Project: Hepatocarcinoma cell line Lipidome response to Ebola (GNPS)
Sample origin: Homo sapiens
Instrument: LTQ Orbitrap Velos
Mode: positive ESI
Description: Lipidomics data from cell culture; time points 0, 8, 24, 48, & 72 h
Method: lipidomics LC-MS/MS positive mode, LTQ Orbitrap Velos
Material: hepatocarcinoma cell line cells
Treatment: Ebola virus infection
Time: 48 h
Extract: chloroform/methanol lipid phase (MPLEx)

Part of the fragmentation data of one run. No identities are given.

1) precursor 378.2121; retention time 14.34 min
| m/z | rel. int. |
|---|---|
| 361.3182 | 56 |
| 360.3037 | 100 |
| 359.3167 | 24 |
| 343.2971 | 16 |
| 332.1349 | 14 |
| 318.2765 | 24 |
| 316.2550 | 15 |
| 315.0616 | 13 |
| 248.2125 | 44 |
| 157.1333 | 30 |
| 141.0861 | 29 |
| 123.0888 | 39 |
| 115.1411 | 46 |
| 113.0680 | 25 |
| 111.0941 | 24 |
| 100.9969 | 19 |
| 99.1241 | 63 |
| 97.0778 | 49 |

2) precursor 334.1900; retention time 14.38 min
| m/z | rel. int. |
|---|---|
| 317.1789 | 100 |
| 316.3820 | 71 |
| 306.3063 | 9 |
| 299.2075 | 27 |
| 274.2946 | 15 |
| 243.1149 | 8 |
| 204.1347 | 14 |
| 169.0810 | 21 |
| 157.1158 | 27 |
| 155.1388 | 9 |
| 149.0153 | 12 |
| 115.0226 | 26 |
| 113.1360 | 17 |
| 111.1460 | 16 |
| 109.1206 | 16 |
| 101.0582 | 19 |
| 99.0574 | 34 |
| 97.1342 | 32 |

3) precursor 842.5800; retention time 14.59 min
| m/z | rel. int. |
|---|---|
| 622.9041 | 5 |
| 585.1389 | 9 |
| 436.2542 | 6 |
| 420.2979 | 6 |
| 369.3132 | 6 |
| 331.3178 | 7 |
| 303.1550 | 6 |
| 233.7670 | 6 |
| 200.9366 | 6 |
| 184.0738 | 100 |
| 159.1987 | 6 |
| 113.9455 | 6 |

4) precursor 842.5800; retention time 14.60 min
| m/z | rel. int. |
|---|---|
| 825.6520 | 23 |
| 824.7908 | 100 |
| 823.7755 | 25 |
| 807.7443 | 16 |
| 806.7534 | 13 |
| 783.6231 | 29 |
| 782.6226 | 11 |
| 712.6398 | 14 |
| 702.5611 | 35 |
| 688.0972 | 10 |
| 662.6640 | 23 |
| 657.6846 | 13 |
| 524.3528 | 12 |
| 513.2998 | 9 |
| 486.2795 | 50 |
| 485.2259 | 100 |
| 464.3856 | 13 |
| 463.2857 | 30 |

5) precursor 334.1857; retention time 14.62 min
| m/z | rel. int. |
|---|---|
| 317.2184 | 100 |
| 316.3593 | 93 |
| 306.1931 | 7 |
| 299.2310 | 26 |
| 276.2762 | 10 |
| 274.2490 | 9 |
| 262.2571 | 8 |
| 219.2501 | 8 |
| 204.2120 | 10 |
| 169.1017 | 34 |
| 167.2108 | 24 |
| 157.1509 | 25 |
| 149.1192 | 21 |
| 123.0681 | 19 |
| 115.1325 | 25 |
| 113.1477 | 10 |
| 109.1188 | 18 |
| 99.1361 | 16 |

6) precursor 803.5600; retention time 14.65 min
| m/z | rel. int. |
|---|---|
| 786.6564 | 34 |
| 785.8057 | 20 |
| 784.7314 | 7 |
| 730.6939 | 7 |
| 730.0430 | 6 |
| 715.6658 | 4 |
| 562.4430 | 3 |
| 561.5060 | 3 |
| 221.1845 | 17 |
| 220.2063 | 80 |
| 219.1992 | 100 |
| 204.2080 | 4 |
| 203.2241 | 7 |

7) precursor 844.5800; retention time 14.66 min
| m/z | rel. int. |
|---|---|
| 827.8017 | 36 |
| 826.7259 | 88 |
| 825.8599 | 36 |
| 785.6451 | 100 |
| 743.5707 | 73 |
| 724.6064 | 48 |
| 714.3351 | 39 |
| 704.6584 | 43 |
| 664.6299 | 37 |
| 628.4058 | 34 |
| 600.4884 | 34 |
| 566.3578 | 35 |
| 520.6251 | 90 |
| 510.3220 | 36 |
| 482.3869 | 34 |
| 311.1216 | 37 |
| 264.2963 | 92 |
| 222.0656 | 46 |

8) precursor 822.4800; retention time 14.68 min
| m/z | rel. int. |
|---|---|
| 804.7840 | 17 |
| 803.7557 | 7 |
| 766.6227 | 12 |
| 763.5989 | 21 |
| 762.5943 | 20 |
| 761.7218 | 5 |
| 737.3107 | 5 |
| 735.6758 | 6 |
| 692.3406 | 6 |
| 639.6940 | 4 |
| 623.6608 | 6 |
| 604.3486 | 100 |
| 551.5586 | 8 |
| 549.6406 | 11 |
| 518.4011 | 10 |
| 386.2310 | 14 |
| 385.4534 | 5 |
| 184.0885 | 8 |

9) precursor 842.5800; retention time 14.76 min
| m/z | rel. int. |
|---|---|
| 825.4545 | 22 |
| 824.6803 | 100 |
| 782.9035 | 23 |
| 781.5966 | 41 |
| 779.2845 | 19 |
| 755.6075 | 19 |
| 712.4598 | 19 |
| 682.5024 | 19 |
| 662.6308 | 38 |
| 652.1865 | 24 |
| 640.5609 | 40 |
| 596.7067 | 38 |
| 560.3975 | 37 |
| 489.5312 | 19 |
| 438.7653 | 30 |
| 409.4983 | 26 |
| 339.1953 | 30 |
| 287.9233 | 20 |

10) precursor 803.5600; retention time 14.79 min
| m/z | rel. int. |
|---|---|
| 735.6882 | 5 |
| 716.4316 | 30 |
| 715.4327 | 26 |
| 666.2001 | 4 |
| 636.3431 | 4 |
| 628.4473 | 4 |
| 576.6372 | 4 |
| 439.0795 | 5 |
| 400.4529 | 5 |
| 392.2615 | 4 |
| 386.9249 | 4 |
| 221.1812 | 17 |
| 220.1781 | 80 |
| 219.1748 | 100 |
| 195.0995 | 5 |
| 185.0763 | 8 |
| 184.0737 | 80 |
| 121.1419 | 4 |

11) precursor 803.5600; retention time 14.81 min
| m/z | rel. int. |
|---|---|
| 786.5788 | 34 |
| 785.7390 | 22 |
| 784.7484 | 9 |
| 730.4851 | 10 |
| 729.2734 | 5 |
| 716.5806 | 8 |
| 715.4396 | 12 |
| 221.1469 | 15 |
| 220.1408 | 71 |
| 219.1406 | 100 |
| 204.1380 | 4 |
| 203.1241 | 6 |

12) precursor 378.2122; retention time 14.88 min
| m/z | rel. int. |
|---|---|
| 361.1977 | 68 |
| 360.2841 | 100 |
| 359.3687 | 30 |
| 343.2267 | 22 |
| 332.1802 | 12 |
| 318.1976 | 16 |
| 248.0800 | 37 |
| 157.1664 | 42 |
| 141.1758 | 25 |
| 139.0508 | 13 |
| 137.1623 | 18 |
| 129.0731 | 11 |
| 123.1082 | 38 |
| 115.0353 | 43 |
| 113.0665 | 25 |
| 99.0510 | 60 |
| 97.1189 | 30 |
| 85.0667 | 20 |

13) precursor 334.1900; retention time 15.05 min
| m/z | rel. int. |
|---|---|
| 317.2359 | 100 |
| 316.2368 | 76 |
| 306.3316 | 7 |
| 299.2344 | 22 |
| 298.2866 | 6 |
| 274.2093 | 11 |
| 257.2229 | 8 |
| 204.2277 | 8 |
| 171.1471 | 17 |
| 167.1465 | 12 |
| 157.1648 | 17 |
| 155.1838 | 6 |
| 149.0725 | 14 |
| 139.0245 | 8 |
| 115.1049 | 31 |
| 113.1388 | 16 |
| 111.1132 | 20 |
| 95.1317 | 6 |

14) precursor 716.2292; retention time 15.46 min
| m/z | rel. int. |
|---|---|
| 429.0894 | 16 |
| 371.1007 | 5 |
| 359.0285 | 36 |
| 355.0706 | 100 |
| 341.0178 | 41 |
| 299.0619 | 22 |
| 285.0100 | 32 |
| 281.0515 | 29 |
| 266.9997 | 8 |
| 237.0796 | 69 |
| 225.0431 | 8 |
| 223.0639 | 15 |
| 221.0854 | 5 |
| 184.0737 | 11 |
| 149.0447 | 12 |

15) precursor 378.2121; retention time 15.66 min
| m/z | rel. int. |
|---|---|
| 361.2903 | 90 |
| 360.2824 | 100 |
| 359.3610 | 25 |
| 344.3078 | 16 |
| 318.1718 | 41 |
| 315.3596 | 18 |
| 286.8886 | 28 |
| 231.0930 | 16 |
| 229.1739 | 16 |
| 171.1596 | 14 |
| 157.1680 | 40 |
| 141.0843 | 22 |
| 125.1293 | 13 |
| 115.1455 | 41 |
| 113.1006 | 47 |
| 109.1297 | 20 |
| 99.0741 | 56 |
| 97.1329 | 45 |

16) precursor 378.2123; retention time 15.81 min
| m/z | rel. int. |
|---|---|
| 369.2631 | 13 |
| 361.2326 | 75 |
| 360.3837 | 100 |
| 359.2491 | 34 |
| 343.2055 | 25 |
| 318.3618 | 18 |
| 311.1341 | 18 |
| 248.1874 | 52 |
| 195.1628 | 20 |
| 157.0809 | 40 |
| 142.1000 | 21 |
| 141.1401 | 49 |
| 139.1628 | 14 |
| 137.1603 | 20 |
| 123.1293 | 34 |
| 115.1494 | 66 |
| 109.1440 | 26 |
| 99.0461 | 64 |

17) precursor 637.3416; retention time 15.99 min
| m/z | rel. int. |
|---|---|
| 581.3127 | 14 |
| 431.2325 | 100 |
| 417.2177 | 4 |
| 385.2527 | 5 |
| 375.1487 | 41 |
| 367.2224 | 12 |
| 353.2279 | 5 |
| 337.2234 | 4 |
| 311.1924 | 5 |
| 281.1716 | 4 |

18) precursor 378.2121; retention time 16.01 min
| m/z | rel. int. |
|---|---|
| 361.1795 | 62 |
| 360.3440 | 100 |
| 359.3219 | 28 |
| 343.1405 | 22 |
| 318.2285 | 21 |
| 248.1578 | 38 |
| 231.2440 | 14 |
| 157.0511 | 43 |
| 142.1552 | 18 |
| 141.1580 | 35 |
| 137.1424 | 15 |
| 129.1234 | 13 |
| 125.1385 | 13 |
| 115.1455 | 37 |
| 111.1187 | 24 |
| 101.1301 | 30 |
| 99.0705 | 43 |
| 97.1231 | 31 |

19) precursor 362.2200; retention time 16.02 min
| m/z | rel. int. |
|---|---|
| 345.2130 | 100 |
| 344.2579 | 20 |
| 343.3502 | 11 |
| 327.2427 | 10 |
| 326.2110 | 5 |
| 287.0782 | 4 |
| 274.1552 | 4 |
| 271.2881 | 5 |
| 232.1613 | 6 |
| 181.1918 | 5 |
| 157.1107 | 14 |
| 131.1119 | 4 |
| 115.1280 | 5 |
| 113.0419 | 17 |
| 109.0887 | 5 |
| 101.1179 | 8 |
| 99.0805 | 25 |
| 97.0594 | 14 |

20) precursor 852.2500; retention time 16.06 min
| m/z | rel. int. |
|---|---|
| 817.1728 | 100 |
| 815.9485 | 13 |
| 792.6376 | 10 |
| 579.2017 | 6 |
| 505.1694 | 10 |
| 503.2230 | 6 |
| 447.0988 | 13 |
| 446.1724 | 8 |
| 445.1279 | 7 |
| 431.1851 | 9 |
| 430.0822 | 6 |
| 429.1563 | 8 |
| 373.1782 | 7 |
| 371.1636 | 9 |
| 357.0438 | 26 |
| 356.0497 | 20 |
| 355.0468 | 37 |
| 281.0670 | 7 |

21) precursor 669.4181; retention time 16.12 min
| m/z | rel. int. |
|---|---|
| 652.5540 | 20 |
| 651.5412 | 86 |
| 650.8522 | 28 |
| 611.4863 | 86 |
| 609.4661 | 38 |
| 581.4724 | 46 |
| 571.6082 | 31 |
| 539.3860 | 46 |
| 537.2635 | 20 |
| 481.3200 | 23 |
| 425.3024 | 31 |
| 409.2766 | 27 |
| 362.3123 | 24 |
| 361.3521 | 30 |
| 311.3130 | 45 |
| 309.3131 | 58 |
| 308.2010 | 100 |
| 283.2560 | 24 |

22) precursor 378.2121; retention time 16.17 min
| m/z | rel. int. |
|---|---|
| 361.3296 | 71 |
| 360.2871 | 100 |
| 343.2796 | 17 |
| 320.3690 | 21 |
| 318.3254 | 13 |
| 290.0299 | 13 |
| 248.1985 | 26 |
| 231.1855 | 19 |
| 157.0838 | 45 |
| 142.1766 | 21 |
| 141.1744 | 31 |
| 137.1370 | 12 |
| 131.0439 | 14 |
| 113.0171 | 26 |
| 109.1301 | 12 |
| 101.1264 | 34 |
| 99.0596 | 90 |
| 97.1067 | 54 |

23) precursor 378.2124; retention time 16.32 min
| m/z | rel. int. |
|---|---|
| 370.2270 | 11 |
| 361.2266 | 53 |
| 360.2829 | 100 |
| 343.2213 | 15 |
| 320.3601 | 10 |
| 318.2343 | 10 |
| 303.2908 | 13 |
| 248.2146 | 27 |
| 195.1726 | 10 |
| 157.1724 | 27 |
| 142.1876 | 13 |
| 141.1222 | 19 |
| 137.1252 | 11 |
| 123.1279 | 22 |
| 113.0398 | 41 |
| 111.1328 | 18 |
| 99.0031 | 26 |
| 95.0937 | 21 |

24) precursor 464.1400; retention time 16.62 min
| m/z | rel. int. |
|---|---|
| 431.0871 | 31 |
| 361.0269 | 92 |
| 360.0311 | 16 |
| 359.0300 | 20 |
| 343.0159 | 100 |
| 342.0229 | 13 |
| 341.0172 | 19 |
| 326.9855 | 6 |
| 324.9712 | 8 |
| 261.2808 | 5 |
| 245.1921 | 6 |
| 149.0452 | 26 |
| 113.9860 | 5 |
| 99.0444 | 9 |

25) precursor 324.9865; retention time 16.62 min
| m/z | rel. int. |
|---|---|
| 307.2966 | 100 |
| 289.2082 | 18 |
| 283.2253 | 5 |
| 279.2430 | 13 |
| 278.1909 | 6 |
| 267.2964 | 5 |
| 265.2543 | 20 |
| 261.2462 | 8 |
| 237.1998 | 19 |
| 227.0646 | 6 |
| 193.1281 | 8 |
| 179.2312 | 7 |
| 177.2134 | 5 |
| 138.9998 | 7 |
| 137.1366 | 5 |
| 121.1083 | 5 |
| 109.0988 | 7 |
| 83.0991 | 5 |

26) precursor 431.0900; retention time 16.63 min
| m/z | rel. int. |
|---|---|
| 431.0884 | 9 |
| 361.0269 | 100 |
| 360.0297 | 55 |
| 359.0294 | 28 |
| 343.0161 | 100 |
| 342.0188 | 57 |
| 341.0183 | 29 |
| 326.9849 | 8 |
| 325.9884 | 5 |
| 227.0393 | 4 |
| 226.0438 | 4 |
| 225.0435 | 7 |
| 167.0558 | 8 |
| 151.0417 | 13 |
| 150.0441 | 10 |
| 149.0452 | 52 |
| 147.0660 | 9 |

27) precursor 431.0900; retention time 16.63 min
| m/z | rel. int. |
|---|---|
| 360.9833 | 28 |
| 360.0335 | 13 |
| 359.0114 | 9 |
| 343.0216 | 100 |
| 342.0525 | 59 |
| 341.0520 | 29 |

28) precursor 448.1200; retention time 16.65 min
| m/z | rel. int. |
|---|---|
| 432.0894 | 10 |
| 428.6958 | 7 |
| 362.0272 | 100 |
| 361.0262 | 38 |
| 360.0302 | 20 |
| 345.9945 | 6 |
| 344.0160 | 87 |
| 343.0162 | 44 |
| 342.0179 | 21 |
| 341.0017 | 7 |
| 340.6926 | 6 |
| 338.2192 | 6 |
| 177.9327 | 5 |
| 176.9404 | 6 |
| 151.0419 | 14 |
| 150.0441 | 11 |
| 149.0446 | 23 |
| 101.9024 | 5 |

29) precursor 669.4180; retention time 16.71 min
| m/z | rel. int. |
|---|---|
| 652.5061 | 4 |
| 651.5927 | 19 |
| 611.3871 | 70 |
| 609.3890 | 4 |
| 571.5211 | 100 |
| 549.5673 | 12 |
| 545.6672 | 6 |
| 539.3970 | 9 |
| 479.2712 | 4 |
| 425.2446 | 4 |
| 393.3407 | 5 |
| 311.3817 | 4 |
| 309.2081 | 7 |
| 297.1826 | 4 |
| 293.1420 | 4 |
| 283.3162 | 5 |
| 277.1353 | 4 |
| 223.2567 | 4 |

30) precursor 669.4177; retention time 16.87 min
| m/z | rel. int. |
|---|---|
| 652.5754 | 12 |
| 651.5933 | 23 |
| 634.5416 | 8 |
| 611.4645 | 51 |
| 609.6733 | 7 |
| 593.4430 | 10 |
| 571.6417 | 100 |
| 551.3618 | 7 |
| 549.7798 | 23 |
| 545.5536 | 48 |
| 544.5859 | 67 |
| 543.5888 | 9 |
| 539.4271 | 14 |
| 409.3446 | 7 |
| 369.2973 | 9 |
| 341.3026 | 9 |
| 311.3531 | 12 |
| 283.2988 | 8 |

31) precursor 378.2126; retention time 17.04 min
| m/z | rel. int. |
|---|---|
| 361.2482 | 61 |
| 360.3701 | 100 |
| 359.4100 | 21 |
| 343.3909 | 29 |
| 319.9007 | 14 |
| 318.3040 | 14 |
| 311.1422 | 15 |
| 301.1387 | 14 |
| 248.2154 | 33 |
| 157.1791 | 34 |
| 142.1713 | 16 |
| 125.1546 | 19 |
| 123.0804 | 41 |
| 115.1145 | 55 |
| 113.1493 | 51 |
| 109.1282 | 16 |
| 99.1156 | 58 |
| 97.0691 | 59 |

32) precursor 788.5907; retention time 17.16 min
| m/z | rel. int. |
|---|---|
| 730.6223 | 82 |
| 729.9929 | 4 |
| 603.5763 | 100 |
| 602.5937 | 22 |
| 601.5838 | 12 |
| 504.2323 | 3 |
| 503.3496 | 4 |
| 368.2455 | 4 |
| 367.1873 | 9 |

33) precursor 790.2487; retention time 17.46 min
| m/z | rel. int. |
|---|---|
| 699.0239 | 8 |
| 672.8812 | 8 |
| 607.4750 | 30 |
| 604.5391 | 25 |
| 359.0289 | 27 |
| 355.0710 | 100 |
| 341.0182 | 32 |
| 326.9700 | 9 |
| 299.0617 | 36 |
| 285.0099 | 37 |
| 281.0510 | 38 |
| 266.9982 | 11 |
| 237.0797 | 72 |
| 225.0422 | 12 |
| 223.0634 | 14 |
| 184.0733 | 46 |
| 149.0442 | 12 |
| 146.9819 | 21 |

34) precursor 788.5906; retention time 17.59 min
| m/z | rel. int. |
|---|---|
| 730.6069 | 11 |
| 647.5410 | 64 |
| 604.2474 | 3 |
| 603.5555 | 100 |

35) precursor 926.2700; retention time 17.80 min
| m/z | rel. int. |
|---|---|
| 891.2363 | 100 |
| 890.3477 | 20 |
| 889.2988 | 9 |
| 505.2289 | 12 |
| 503.2278 | 8 |
| 447.1769 | 11 |
| 446.0906 | 11 |
| 445.1027 | 11 |
| 431.0799 | 54 |
| 430.0809 | 33 |
| 429.0641 | 55 |
| 373.1133 | 12 |
| 371.0952 | 17 |
| 357.0742 | 27 |
| 356.0212 | 19 |
| 355.0393 | 41 |
| 341.1247 | 10 |
| 281.0792 | 9 |

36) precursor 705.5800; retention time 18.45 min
| m/z | rel. int. |
|---|---|
| 186.0779 | 10 |
| 185.0772 | 26 |
| 184.0735 | 100 |

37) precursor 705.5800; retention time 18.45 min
| m/z | rel. int. |
|---|---|
| 687.7103 | 17 |
| 186.1639 | 10 |
| 185.1003 | 29 |
| 184.1064 | 100 |

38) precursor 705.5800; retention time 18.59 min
| m/z | rel. int. |
|---|---|
| 186.0779 | 11 |
| 185.0770 | 28 |
| 184.0736 | 100 |

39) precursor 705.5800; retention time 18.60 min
| m/z | rel. int. |
|---|---|
| 687.7465 | 13 |
| 686.7476 | 7 |
| 186.0732 | 10 |
| 185.0943 | 29 |
| 184.0834 | 100 |

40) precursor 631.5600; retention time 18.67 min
| m/z | rel. int. |
|---|---|
| 343.3034 | 11 |
| 342.3185 | 100 |
| 341.3468 | 86 |
| 272.2670 | 7 |
| 271.2692 | 6 |

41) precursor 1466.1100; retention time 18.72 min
| m/z | rel. int. |
|---|---|
| 916.8175 | 6 |
| 915.7905 | 4 |
| 748.7733 | 6 |
| 747.7120 | 13 |
| 746.7264 | 11 |
| 734.6611 | 34 |
| 733.7057 | 100 |
| 732.7554 | 80 |

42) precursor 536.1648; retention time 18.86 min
| m/z | rel. int. |
|---|---|
| 503.1078 | 3 |
| 415.0375 | 59 |
| 359.0292 | 15 |
| 355.0707 | 3 |
| 344.9772 | 22 |
| 341.0185 | 16 |
| 326.9663 | 11 |
| 299.0623 | 90 |
| 281.0516 | 100 |
| 239.0954 | 6 |
| 225.0434 | 4 |
| 223.0641 | 12 |
| 221.0848 | 15 |
| 167.0557 | 10 |
| 149.0452 | 60 |
| 147.0660 | 10 |

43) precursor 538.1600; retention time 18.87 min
| m/z | rel. int. |
|---|---|
| 417.0355 | 93 |
| 416.0374 | 19 |
| 361.0269 | 18 |
| 346.9743 | 30 |
| 343.0157 | 19 |
| 328.9630 | 16 |
| 301.0594 | 90 |
| 300.0624 | 40 |
| 299.0622 | 76 |
| 283.0488 | 100 |
| 282.0518 | 43 |
| 281.0515 | 87 |
| 223.0653 | 16 |
| 221.0852 | 17 |
| 167.0556 | 14 |
| 151.0417 | 25 |
| 149.0451 | 91 |
| 147.0658 | 16 |

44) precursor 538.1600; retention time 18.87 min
| m/z | rel. int. |
|---|---|
| 521.1763 | 100 |
| 520.1550 | 13 |
| 505.1649 | 43 |
| 504.2941 | 5 |
| 301.0841 | 4 |
| 299.0615 | 3 |
| 283.0635 | 11 |
| 282.0914 | 5 |
| 281.1245 | 9 |

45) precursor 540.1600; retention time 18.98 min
| m/z | rel. int. |
|---|---|
| 419.0328 | 74 |
| 418.0355 | 23 |
| 417.0339 | 21 |
| 348.9727 | 17 |
| 346.9740 | 17 |
| 343.0155 | 12 |
| 303.0572 | 33 |
| 302.0601 | 31 |
| 301.0595 | 88 |
| 300.0631 | 25 |
| 299.0622 | 20 |
| 285.0459 | 34 |
| 284.0489 | 33 |
| 283.0489 | 100 |
| 282.0521 | 22 |
| 281.0515 | 30 |
| 151.0417 | 42 |
| 149.0451 | 61 |

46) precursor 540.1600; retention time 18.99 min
| m/z | rel. int. |
|---|---|
| 523.1713 | 100 |
| 522.0193 | 4 |
| 507.1363 | 43 |
| 301.1010 | 5 |
| 285.0866 | 6 |
| 284.1620 | 4 |
| 283.0612 | 10 |
| 282.1997 | 3 |

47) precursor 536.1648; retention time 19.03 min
| m/z | rel. int. |
|---|---|
| 415.0375 | 55 |
| 359.0292 | 15 |
| 355.0706 | 3 |
| 344.9772 | 23 |
| 341.0185 | 15 |
| 326.9662 | 12 |
| 299.0623 | 91 |
| 281.0516 | 100 |
| 239.0955 | 5 |
| 225.0435 | 4 |
| 223.0641 | 11 |
| 221.0847 | 16 |
| 167.0557 | 11 |
| 149.0452 | 61 |
| 147.0660 | 10 |

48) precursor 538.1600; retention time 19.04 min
| m/z | rel. int. |
|---|---|
| 417.0361 | 94 |
| 416.0373 | 15 |
| 361.0271 | 17 |
| 346.9749 | 29 |
| 343.0172 | 21 |
| 328.9646 | 15 |
| 301.0596 | 98 |
| 300.0629 | 35 |
| 299.0621 | 83 |
| 283.0491 | 98 |
| 282.0520 | 43 |
| 281.0515 | 96 |
| 223.0652 | 14 |
| 221.0856 | 15 |
| 151.0417 | 27 |
| 150.0445 | 15 |
| 149.0451 | 100 |
| 147.0662 | 18 |

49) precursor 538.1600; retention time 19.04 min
| m/z | rel. int. |
|---|---|
| 521.1328 | 100 |
| 505.1315 | 47 |
| 301.0335 | 4 |
| 299.0141 | 4 |
| 283.0860 | 12 |
| 282.0781 | 4 |
| 281.0810 | 9 |

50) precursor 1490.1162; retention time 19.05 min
| m/z | rel. int. |
|---|---|
| 1431.1910 | 4 |
| 941.7578 | 5 |
| 915.6963 | 5 |
| 772.6559 | 14 |
| 758.6260 | 100 |
| 746.6483 | 13 |
| 732.6118 | 89 |

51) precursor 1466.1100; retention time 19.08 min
| m/z | rel. int. |
|---|---|
| 1406.0620 | 3 |
| 916.7095 | 7 |
| 915.6536 | 3 |
| 748.6202 | 5 |
| 747.6513 | 14 |
| 746.6294 | 10 |
| 734.5756 | 31 |
| 733.6093 | 100 |
| 732.6749 | 72 |

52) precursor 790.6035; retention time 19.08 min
| m/z | rel. int. |
|---|---|
| 732.7012 | 15 |
| 649.6590 | 100 |
| 605.6654 | 10 |

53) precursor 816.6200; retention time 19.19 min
| m/z | rel. int. |
|---|---|
| 758.6408 | 14 |
| 675.6819 | 13 |
| 631.6445 | 100 |
| 630.7211 | 17 |
| 629.6323 | 8 |

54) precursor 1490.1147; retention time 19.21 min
| m/z | rel. int. |
|---|---|
| 1431.1633 | 5 |
| 941.7148 | 5 |
| 915.7183 | 5 |
| 772.6324 | 13 |
| 758.6387 | 100 |
| 746.6392 | 14 |
| 732.6035 | 90 |

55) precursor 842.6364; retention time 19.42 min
| m/z | rel. int. |
|---|---|
| 784.5933 | 100 |
| 783.5532 | 17 |
| 782.7227 | 4 |
| 657.5948 | 38 |
| 656.7264 | 4 |
| 655.9626 | 5 |

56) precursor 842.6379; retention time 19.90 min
| m/z | rel. int. |
|---|---|
| 784.7111 | 38 |
| 783.6462 | 5 |
| 782.6435 | 3 |
| 701.5980 | 28 |
| 657.6840 | 100 |
| 656.7072 | 8 |
| 655.6785 | 7 |

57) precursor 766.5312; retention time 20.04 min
| m/z | rel. int. |
|---|---|
| 625.5200 | 36 |
| 361.2744 | 3 |
| 341.3059 | 16 |
| 339.2901 | 11 |
| 264.2691 | 11 |
| 184.0738 | 100 |
| 135.1173 | 4 |
| 131.0859 | 3 |
| 125.0001 | 3 |
| 121.1014 | 5 |
| 119.0857 | 4 |
| 109.1014 | 4 |
| 107.0856 | 3 |
| 95.0855 | 6 |
| 93.0699 | 3 |
| 91.0542 | 4 |

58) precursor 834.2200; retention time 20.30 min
| m/z | rel. int. |
|---|---|
| 775.5868 | 31 |
| 774.6353 | 100 |
| 773.5989 | 9 |
| 747.6028 | 3 |
| 651.6508 | 5 |
| 650.5981 | 18 |
| 649.5629 | 6 |
| 184.0470 | 27 |

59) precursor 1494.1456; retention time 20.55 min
| m/z | rel. int. |
|---|---|
| 1435.2511 | 5 |
| 943.7761 | 6 |
| 917.7552 | 4 |
| 774.7143 | 15 |
| 760.6696 | 100 |
| 748.6823 | 14 |
| 734.6481 | 90 |

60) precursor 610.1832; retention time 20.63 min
| m/z | rel. int. |
|---|---|
| 418.9964 | 8 |
| 415.0379 | 10 |
| 400.9858 | 21 |
| 355.0710 | 100 |
| 344.9777 | 7 |
| 326.9666 | 4 |
| 299.0626 | 22 |
| 285.0103 | 43 |
| 281.0519 | 25 |
| 266.9998 | 13 |
| 239.0956 | 14 |
| 225.0436 | 4 |
| 221.0850 | 39 |
| 167.0558 | 4 |
| 149.0453 | 24 |
| 147.0661 | 4 |

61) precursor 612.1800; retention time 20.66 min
| m/z | rel. int. |
|---|---|
| 417.0356 | 13 |
| 402.9836 | 20 |
| 357.0683 | 100 |
| 356.0712 | 69 |
| 355.0708 | 87 |
| 301.0592 | 13 |
| 300.0627 | 13 |
| 299.0623 | 21 |
| 287.0072 | 22 |
| 286.0103 | 19 |
| 285.0101 | 39 |
| 283.0490 | 15 |
| 281.0518 | 24 |
| 239.0953 | 20 |
| 223.0813 | 17 |
| 222.0856 | 15 |
| 221.0848 | 46 |
| 149.0451 | 35 |

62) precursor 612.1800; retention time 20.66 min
| m/z | rel. int. |
|---|---|
| 595.1844 | 4 |
| 579.1293 | 8 |
| 578.1837 | 5 |
| 373.0899 | 6 |
| 372.0798 | 4 |
| 371.1143 | 5 |
| 357.0746 | 100 |
| 356.0895 | 84 |
| 355.1310 | 86 |
| 283.0640 | 4 |
| 282.0812 | 3 |
| 281.0853 | 6 |
| 221.0905 | 6 |

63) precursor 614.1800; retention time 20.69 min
| m/z | rel. int. |
|---|---|
| 404.9804 | 12 |
| 403.9830 | 12 |
| 402.9835 | 11 |
| 359.0663 | 50 |
| 358.0684 | 53 |
| 357.0682 | 100 |
| 356.0714 | 38 |
| 355.0708 | 26 |
| 301.0597 | 19 |
| 287.0073 | 27 |
| 286.0105 | 13 |
| 285.0101 | 15 |
| 283.0489 | 20 |
| 223.0812 | 27 |
| 222.0850 | 16 |
| 221.0848 | 27 |
| 151.0418 | 12 |
| 149.0451 | 25 |

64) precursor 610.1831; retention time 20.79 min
| m/z | rel. int. |
|---|---|
| 418.9960 | 6 |
| 415.0374 | 10 |
| 400.9854 | 14 |
| 355.0708 | 100 |
| 344.9771 | 4 |
| 299.0623 | 16 |
| 285.0101 | 24 |
| 281.0517 | 18 |
| 266.9995 | 8 |
| 239.0954 | 12 |
| 221.0847 | 28 |
| 149.0452 | 15 |

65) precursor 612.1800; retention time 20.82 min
| m/z | rel. int. |
|---|---|
| 417.0349 | 11 |
| 402.9832 | 17 |
| 357.0680 | 100 |
| 356.0711 | 48 |
| 355.0705 | 65 |
| 301.0593 | 11 |
| 299.0627 | 17 |
| 287.0072 | 19 |
| 286.0104 | 12 |
| 285.0099 | 25 |
| 283.0490 | 12 |
| 281.0509 | 15 |
| 266.9993 | 8 |
| 239.0950 | 14 |
| 223.0813 | 14 |
| 222.0850 | 12 |
| 221.0846 | 35 |
| 149.0448 | 24 |

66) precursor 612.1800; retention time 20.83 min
| m/z | rel. int. |
|---|---|
| 594.9841 | 5 |
| 579.2576 | 12 |
| 373.1909 | 4 |
| 371.1824 | 3 |
| 357.1071 | 100 |
| 356.1421 | 45 |
| 355.1272 | 57 |
| 281.1961 | 4 |
| 221.1216 | 5 |

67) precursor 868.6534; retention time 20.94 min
| m/z | rel. int. |
|---|---|
| 810.7479 | 100 |
| 809.7012 | 6 |
| 808.7113 | 21 |
| 683.6925 | 43 |
| 586.4277 | 10 |
| 504.4390 | 18 |

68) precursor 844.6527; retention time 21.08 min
| m/z | rel. int. |
|---|---|
| 786.6843 | 16 |
| 703.6901 | 100 |
| 659.7225 | 35 |

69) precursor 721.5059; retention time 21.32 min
| m/z | rel. int. |
|---|---|
| 703.5544 | 19 |
| 663.5845 | 12 |
| 659.6180 | 14 |
| 597.6749 | 15 |
| 596.7384 | 49 |
| 591.8470 | 14 |
| 591.2427 | 10 |
| 580.6760 | 100 |
| 579.7068 | 15 |
| 578.7629 | 14 |
| 546.2412 | 12 |
| 505.3453 | 13 |
| 465.4768 | 15 |
| 464.5143 | 9 |
| 298.2894 | 9 |
| 271.2461 | 11 |
| 240.1239 | 17 |
| 184.0880 | 43 |

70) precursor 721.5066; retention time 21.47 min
| m/z | rel. int. |
|---|---|
| 703.9576 | 27 |
| 686.6252 | 10 |
| 685.8711 | 10 |
| 661.6567 | 17 |
| 607.2798 | 10 |
| 597.7435 | 9 |
| 596.7917 | 10 |
| 591.5170 | 8 |
| 580.5776 | 70 |
| 579.6447 | 16 |
| 578.6600 | 33 |
| 575.4459 | 7 |
| 489.5707 | 9 |
| 480.4879 | 11 |
| 286.0139 | 6 |
| 186.1754 | 19 |
| 185.1796 | 42 |
| 184.1391 | 100 |

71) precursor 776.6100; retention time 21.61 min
| m/z | rel. int. |
|---|---|
| 652.6079 | 13 |
| 651.6444 | 15 |
| 185.0330 | 20 |
| 184.0806 | 100 |

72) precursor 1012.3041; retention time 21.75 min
| m/z | rel. int. |
|---|---|
| 994.1501 | 13 |
| 977.1041 | 33 |
| 968.6656 | 13 |
| 963.1221 | 60 |
| 951.8187 | 9 |
| 862.5458 | 9 |
| 860.7728 | 8 |
| 503.2391 | 65 |
| 502.5460 | 9 |
| 445.1348 | 26 |
| 429.0616 | 100 |
| 415.1364 | 9 |
| 371.1843 | 16 |
| 358.9468 | 9 |
| 355.0626 | 57 |
| 341.1683 | 14 |
| 298.9916 | 8 |
| 281.0464 | 45 |

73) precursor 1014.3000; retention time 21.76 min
| m/z | rel. int. |
|---|---|
| 996.9456 | 38 |
| 979.3647 | 67 |
| 965.4094 | 100 |
| 834.9578 | 24 |
| 727.0956 | 17 |
| 505.2210 | 72 |
| 504.2479 | 44 |
| 503.1425 | 40 |
| 431.0876 | 50 |
| 430.1573 | 79 |
| 429.1336 | 77 |
| 371.0558 | 33 |
| 357.1036 | 31 |
| 356.1872 | 30 |
| 355.1954 | 61 |
| 341.0516 | 25 |
| 283.1411 | 28 |
| 281.0717 | 48 |

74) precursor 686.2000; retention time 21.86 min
| m/z | rel. int. |
|---|---|
| 431.0878 | 51 |
| 430.0901 | 25 |
| 429.0888 | 29 |
| 361.0267 | 93 |
| 360.0296 | 64 |
| 359.0291 | 93 |
| 357.0687 | 68 |
| 356.0713 | 45 |
| 355.0709 | 68 |
| 343.0162 | 88 |
| 342.0186 | 60 |
| 341.0183 | 100 |
| 285.0103 | 32 |
| 281.0515 | 25 |
| 239.0953 | 29 |
| 225.0435 | 54 |
| 221.0848 | 75 |
| 149.0452 | 63 |
